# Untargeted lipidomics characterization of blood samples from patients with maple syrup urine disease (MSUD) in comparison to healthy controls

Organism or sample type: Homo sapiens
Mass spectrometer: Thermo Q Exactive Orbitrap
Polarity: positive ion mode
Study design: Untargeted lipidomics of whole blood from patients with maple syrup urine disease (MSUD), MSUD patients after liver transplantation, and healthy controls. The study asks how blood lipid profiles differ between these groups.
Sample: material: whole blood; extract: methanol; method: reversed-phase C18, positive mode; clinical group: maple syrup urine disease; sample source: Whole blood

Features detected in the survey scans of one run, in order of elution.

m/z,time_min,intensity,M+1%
980.2762,2.31,5.2e4,89
876.6420,2.31,4.9e4,-
724.4900,2.31,4.6e4,-
402.3572,2.31,4.4e4,-
241.1794,2.31,3.7e4,-
197.1646,2.31,2.8e4,-
316.3204,2.31,2.4e4,-
838.5573,2.33,1.8e5,49
478.1771,2.33,1.8e5,-
854.5523,2.33,1.3e5,49
822.5616,2.33,1.2e5,-
776.5399,2.33,1.1e5,-
371.1008,2.33,1.0e5,-
820.5474,2.33,5.3e4,-
760.5104,2.33,4.1e4,-
354.2759,2.33,4.1e4,-
326.2533,2.33,2.9e4,-
828.5345,2.35,2.2e5,41
841.6405,2.35,2.1e5,49
132.1382,2.35,1.4e5,-
508.4564,2.35,1.0e5,-
778.5000,2.35,7.2e4,54
181.1696,2.35,3.7e4,-
796.5153,2.37,2.3e5,55
842.5880,2.37,2.3e5,56
714.5052,2.37,1.6e5,-
844.6027,2.37,1.4e5,47
830.5916,2.37,1.0e5,-
464.4305,2.37,9.1e4,-
463.3524,2.37,7.4e4,-
283.2011,2.37,4.0e4,-
730.5001,2.39,2.1e5,47
754.4997,2.39,2.0e5,48
828.5723,2.39,1.4e5,52
741.5245,2.39,1.0e5,-
762.5044,2.39,6.6e4,-
803.5580,2.39,5.8e4,-
212.2006,2.39,4.8e4,-
297.2419,2.39,3.3e4,-
214.1436,2.39,2.9e4,-
